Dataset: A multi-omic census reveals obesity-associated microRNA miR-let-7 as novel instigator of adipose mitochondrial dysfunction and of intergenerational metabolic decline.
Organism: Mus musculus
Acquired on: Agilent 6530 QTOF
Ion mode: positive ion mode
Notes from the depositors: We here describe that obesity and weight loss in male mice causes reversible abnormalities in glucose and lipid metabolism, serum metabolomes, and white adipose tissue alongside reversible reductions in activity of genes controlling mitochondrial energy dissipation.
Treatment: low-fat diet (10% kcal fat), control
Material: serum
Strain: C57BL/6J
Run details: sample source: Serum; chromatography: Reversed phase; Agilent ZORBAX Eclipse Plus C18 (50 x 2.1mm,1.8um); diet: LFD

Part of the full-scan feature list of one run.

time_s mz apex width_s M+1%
83 61.011 3.2e3 3 -
83 273.084 2.5e3 2 -
83 181.009 2.4e3 2 -
83 233.986 2.2e3 2 -
83 63.045 2.0e3 3 -
83 174.035 1.1e3 3 -
83 45.034 9.5e2 2 -
83 404.175 8.5e2 3 -
83 185.985 8.4e2 3 -
83 339.094 7.2e2 1 -
83 140.068 1.7e3 3 -
83 311.038 1.3e3 1 -
83 364.059 8.4e2 4 -
83 227.009 7.0e2 5 -
84 186.075 1.2e3 18 -
84 405.025 8.6e2 5 -
84 373.035 8.5e2 3 -
84 126.021 2.0e3 12 -
84 74.060 1.9e3 3 -
84 163.076 1.4e3 2 -
84 131.036 1.2e3 2 -
84 356.951 1.2e3 5 -
84 472.994 1.1e3 2 -
84 357.217 8.8e2 3 -
84 686.994 8.5e2 1 -
84 263.070 6.8e2 3 -
84 175.117 3.0e3 6 -
84 98.985 1.9e3 7 -
84 413.113 8.9e2 3 -
84 894.996 7.9e2 2 -
84 603.072 7.3e2 4 -
85 665.016 2.9e3 3 35
85 351.055 2.3e3 2 -
85 120.066 2.2e3 8 -
85 645.017 1.8e3 3 -
85 466.983 1.6e3 3 -
85 658.999 1.3e3 3 -
85 570.961 1.2e3 2 -
85 888.979 9.9e2 3 42
85 376.085 9.8e2 2 -
85 68.998 9.7e2 3 -
85 328.986 9.7e2 3 -
85 784.971 8.1e2 2 -
85 281.141 7.8e2 3 -
85 910.964 7.2e2 3 -
85 111.008 2.8e3 3 -
85 439.980 2.5e3 3 -
85 334.970 2.1e3 3 -
85 176.104 1.4e3 5 -
85 879.022 1.4e3 3 -
85 43.018 1.3e3 2 -
85 142.086 9.0e2 3 -
85 520.979 7.7e2 2 -
85 673.967 7.4e2 3 -
85 469.105 4.0e3 2 21
85 212.009 3.2e3 3 -
85 158.154 1.5e3 2 -
85 548.977 1.5e3 4 -
85 623.027 1.5e3 3 32
85 176.032 1.4e3 2 -
85 652.991 1.3e3 2 -
85 433.977 1.1e3 2 -
85 415.964 1.0e3 3 -
85 164.093 9.8e2 10 -
85 680.989 9.4e2 3 -
85 113.505 9.1e2 4 -
85 901.000 7.8e2 3 -
85 859.022 6.9e2 3 -
85 238.064 6.6e2 2 -
86 460.963 3.3e3 3 -
86 423.008 2.8e3 3 21
86 674.970 2.1e3 3 32
86 444.997 2.1e3 3 -
86 637.017 2.0e3 2 21
86 431.012 2.0e3 3 -
86 238.004 1.7e3 3 -
86 427.017 1.5e3 4 -
86 491.091 1.5e3 3 -
86 654.973 9.0e2 2 -
86 528.094 8.1e2 4 -
86 542.954 7.1e2 2 -
86 252.972 3.8e3 4 -
86 136.508 2.0e3 4 -
86 400.066 9.5e2 2 -
86 193.118 3.9e3 2 -
86 194.119 1.4e3 5 -
86 42.035 1.1e3 5 -
86 148.005 1.1e3 4 -
86 482.945 7.0e2 3 -
87 335.169 7.3e2 3 -
87 126.054 2.9e3 2 -
87 104.107 2.3e3 4 -
87 96.045 9.4e2 3 -
87 263.000 9.0e2 5 -
87 148.096 4.0e3 2 -
87 341.174 3.8e3 3 60
87 198.036 2.1e3 3 -
87 156.073 2.0e3 11 -
87 511.254 1.8e3 3 57
87 272.009 1.2e3 4 -
87 206.126 1.1e3 2 -
87 397.057 1.1e3 3 -
87 130.526 9.2e2 4 -
87 178.126 7.3e2 4 -
88 172.957 2.4e3 15 -
88 258.980 1.6e3 3 -
88 131.930 1.4e3 15 -
88 176.054 1.2e3 2 -
88 150.976 7.7e2 3 -
88 256.130 6.5e2 3 -
88 166.086 3.3e3 2 -
88 198.094 9.1e2 4 -
88 185.040 8.9e2 4 -
88 202.033 1.6e3 4 -
88 178.120 9.3e2 7 -
88 124.093 7.1e2 3 -
88 90.507 7.0e2 3 -
88 161.002 6.7e2 3 -
89 134.081 2.0e3 7 -
89 689.061 1.3e3 4 -
89 335.044 1.0e3 3 -
89 415.077 8.7e2 3 48
89 174.033 1.6e3 3 -
89 711.121 1.3e3 3 -
89 673.091 1.2e3 4 -
89 733.103 9.4e2 3 -
89 88.076 6.9e2 6 -
89 326.057 3.9e3 4 -
89 296.105 1.9e3 2 -
89 679.104 1.5e3 3 -
89 177.033 1.1e3 3 -
89 319.563 9.6e2 1 -
89 242.564 7.1e2 2 -
89 65.021 7.0e2 6 -
89 381.087 6.8e2 2 -
90 126.065 3.7e3 2 -
90 275.568 2.3e3 2 -
90 355.075 2.3e3 2 19
90 334.545 1.1e3 2 -
90 318.071 1.1e3 2 -
90 538.127 8.8e2 3 -
90 179.047 7.3e2 4 -
90 348.130 6.8e2 3 -
90 242.113 2.0e3 2 -
90 666.074 1.2e3 3 -
90 133.516 1.1e3 4 -
90 625.136 8.8e2 2 -
90 269.566 6.7e2 2 -
90 339.157 2.2e3 3 -
91 233.112 3.5e3 3 -
91 241.155 3.4e3 20 -
91 199.071 1.5e3 2 -
91 169.537 8.2e2 2 -
91 229.975 3.8e3 3 -
91 319.068 3.3e3 4 -
91 110.034 2.2e3 3 -
91 281.074 2.1e3 2 -
91 297.041 1.3e3 2 -
91 214.003 1.2e3 3 -
91 327.063 8.1e2 1 -
91 175.022 3.6e3 3 -
91 260.973 2.7e3 4 -
91 303.055 2.1e3 3 -
91 271.002 2.0e3 3 -
91 348.991 1.8e3 3 -
91 426.085 1.4e3 2 -
91 85.040 8.9e2 2 -
91 111.532 7.7e2 4 -
91 463.114 7.1e2 2 -
91 427.093 6.9e2 4 -
92 125.529 1.4e3 3 -
92 91.019 1.3e3 2 -
92 190.081 1.3e3 2 -
92 169.050 9.7e2 2 -
92 350.988 9.6e2 2 -
92 106.051 8.4e2 5 -
92 359.016 7.1e2 2 -
92 475.075 7.1e2 2 -
92 189.985 6.5e2 2 -
92 192.069 2.0e3 3 -
92 159.028 1.8e3 8 -
92 197.002 1.2e3 2 -
92 201.086 7.7e2 3 -
92 283.090 1.3e3 1 -
93 236.997 1.6e3 4 -
93 169.056 1.6e3 3 -
93 146.075 8.4e2 7 -
93 128.069 8.3e2 24 -
93 157.009 6.8e2 3 -
93 354.076 6.7e2 2 -
93 120.067 2.1e3 10 -
93 213.125 1.7e3 3 -
93 144.064 1.8e3 15 -
93 127.040 1.0e3 4 -
93 224.127 9.9e2 3 -
93 142.951 9.4e2 4 -
94 213.122 2.1e3 3 -
94 156.067 1.7e3 4 -
94 265.024 8.8e2 6 -
94 163.113 7.5e2 7 -
94 139.964 7.2e2 7 -
94 205.029 2.0e3 5 -
94 223.992 7.2e2 3 -
94 118.175 6.7e2 10 -
94 206.045 1.3e3 3 -
95 159.024 1.6e3 7 -
95 227.006 7.4e2 4 -
95 176.028 6.8e2 8 -
95 80.949 6.8e2 5 -
95 775.210 1.7e3 2 30
95 130.526 8.6e2 4 -
95 388.110 3.6e3 3 27
95 167.015 9.6e2 5 -
95 161.005 9.2e2 7 -
96 202.028 1.2e3 8 -
96 174.955 1.1e3 9 -
96 348.074 8.1e2 2 -
96 208.154 4.1e3 2 -
96 243.086 1.6e3 2 -
96 116.101 1.5e3 2 -
96 402.127 1.1e3 2 -
96 150.980 8.5e2 4 -
96 331.169 2.4e3 3 -
96 136.049 2.0e3 5 -
96 243.083 1.5e3 4 -
96 329.034 1.1e3 2 -
96 178.122 1.0e3 14 -
96 289.041 9.5e2 3 -
96 419.316 8.5e2 15 -
96 359.066 8.4e2 1 -
96 242.158 7.8e2 4 -
96 139.967 7.3e2 3 -
97 661.328 9.7e2 3 -
97 533.108 6.6e2 1 -
97 180.102 2.2e3 2 -
97 198.105 1.7e3 2 -
97 334.970 1.0e3 4 -
97 513.103 7.4e2 2 -
97 366.117 1.3e3 3 -
97 162.530 1.2e3 3 -
97 127.037 1.2e3 4 -
97 110.013 1.1e3 6 -
97 255.990 8.3e2 4 -
97 179.992 7.8e2 6 -
97 169.041 7.6e2 3 -
98 105.054 1.7e3 3 -
98 326.122 1.7e3 3 -
98 172.062 1.1e3 2 -
98 314.130 1.3e3 3 -
98 205.020 1.3e3 2 -
98 225.087 9.1e2 1 -
98 238.094 1.6e3 3 -
98 924.013 1.5e3 34 26
98 64.082 7.5e2 5 -
99 156.066 1.1e3 2 -
99 142.953 8.5e2 3 -
99 85.029 8.4e2 8 -
99 103.039 1.2e3 5 -
99 81.938 8.3e2 7 -
99 131.930 1.6e3 10 -
99 383.096 1.3e3 3 -
99 160.132 1.1e3 2 -
99 116.977 1.1e3 6 -
99 101.081 6.6e2 3 -
100 130.008 2.3e3 16 -
100 378.137 1.1e3 3 -
100 456.237 1.0e3 2 -
100 122.964 9.1e2 11 -
100 146.073 8.8e2 6 -
100 154.969 8.6e2 6 -
100 172.957 2.9e3 9 17
100 224.128 1.4e3 8 -
100 205.026 1.4e3 3 -
100 292.118 1.4e3 3 -
100 186.078 9.3e2 2 -
100 161.001 8.1e2 5 -
100 304.137 2.4e3 3 -
100 322.127 1.5e3 4 -
100 245.160 1.3e3 3 -
100 84.960 9.9e2 10 -
100 162.075 9.6e2 3 -
100 139.965 6.9e2 4 -
101 121.140 3.7e3 7 10
101 280.996 8.7e2 6 -
101 542.184 7.3e2 2 -
101 293.132 6.7e2 3 -
101 377.108 9.9e2 3 -
101 91.054 8.7e2 3 -
102 77.039 3.5e3 3 -
102 453.050 3.4e3 3 30
102 568.186 3.1e3 2 32
102 233.115 2.4e3 3 -
102 417.075 2.1e3 3 -
102 120.059 2.1e3 3 -
102 175.119 1.9e3 3 -
102 749.258 1.9e3 2 48
102 192.125 1.6e3 2 -
102 515.043 1.2e3 2 -
102 433.118 9.8e2 3 -
102 581.158 7.1e2 2 -
102 597.140 6.6e2 2 -
102 582.175 3.2e3 2 -
102 598.148 3.1e3 2 40
102 226.047 2.9e3 4 -
102 278.125 2.8e3 3 -
102 363.156 2.3e3 3 31
102 341.158 2.1e3 1 -
102 401.101 1.6e3 3 -
102 109.072 1.2e3 3 -
102 156.071 1.1e3 2 -
102 633.113 6.7e2 2 -
102 95.049 2.6e3 3 -
102 112.052 1.9e3 3 -
102 282.008 1.9e3 2 -
102 258.108 1.7e3 3 -
102 385.135 1.6e3 2 -
102 271.979 1.6e3 4 -
102 266.035 1.5e3 3 -
102 108.080 7.7e2 2 -
102 133.094 7.5e2 4 -
102 439.055 7.2e2 3 -
102 283.013 6.7e2 3 -
103 280.091 3.2e3 3 -
103 227.060 1.5e3 2 -
103 112.049 1.4e3 3 -
103 590.165 7.7e2 3 -
103 281.090 6.7e2 3 -
103 296.064 1.2e3 3 -
103 227.129 6.9e2 5 -
103 515.109 1.4e3 2 -
103 262.131 1.1e3 2 -
103 102.049 7.4e2 2 -
103 280.997 7.1e2 4 -
104 125.987 3.4e3 16 -
104 353.134 2.5e3 3 -
104 232.129 8.1e2 2 -
104 348.162 7.4e2 3 -
104 81.521 2.1e3 7 -
104 365.176 1.0e3 3 -
105 89.508 2.9e3 6 -
105 158.963 2.4e3 13 -
105 215.015 1.3e3 3 -
105 174.033 9.6e2 5 -
105 207.982 6.6e2 3 -
105 179.991 2.1e3 5 -
105 228.085 2.1e3 3 -
105 307.088 1.3e3 4 -
105 202.028 9.0e2 4 -
105 263.077 8.9e2 9 -
105 153.039 7.0e2 3 -
105 102.013 3.3e3 8 -
105 305.097 1.7e3 3 -
105 97.969 1.6e3 17 -
105 167.014 1.2e3 3 -
105 206.102 1.2e3 3 -
105 110.011 1.0e3 9 -
105 139.962 7.8e2 4 -
105 613.162 6.8e2 4 -
105 171.061 6.6e2 3 -
106 130.526 1.3e3 3 -
106 208.065 1.3e3 3 -
106 327.081 1.1e3 2 -
106 221.093 3.1e3 3 -
106 194.118 2.1e3 4 -
106 61.008 1.5e3 4 -
106 195.994 9.9e2 10 -
106 371.602 9.4e2 2 -
106 130.051 2.1e3 4 -
106 205.126 9.6e2 7 -
106 133.927 7.6e2 4 -
107 121.140 3.6e3 6 -
107 307.083 1.1e3 6 -
107 224.130 8.9e2 3 -
107 146.076 7.9e2 2 -
107 188.093 1.8e3 1 -
107 174.953 1.2e3 4 -
107 130.965 7.5e2 5 -
107 144.061 9.7e2 4 -
107 186.074 9.6e2 7 -
108 238.980 7.6e2 2 -
108 230.986 7.2e2 2 -
108 223.991 6.6e2 3 -
108 90.504 1.5e3 8 -
108 291.103 1.1e3 3 -
108 178.121 1.0e3 4 -
108 405.186 8.9e2 3 -
109 141.016 3.7e3 4 -
109 289.974 1.6e3 4 -
109 69.070 1.6e3 3 -
109 435.138 1.5e3 3 -
109 184.983 1.3e3 6 -
109 142.946 1.1e3 2 -
109 262.023 8.1e2 3 -
109 536.277 8.0e2 2 -
109 523.206 7.4e2 2 -
109 219.028 6.9e2 5 -
109 304.049 2.4e3 3 -
109 174.125 2.3e3 3 -
109 156.981 1.8e3 6 -
109 176.067 1.8e3 3 -
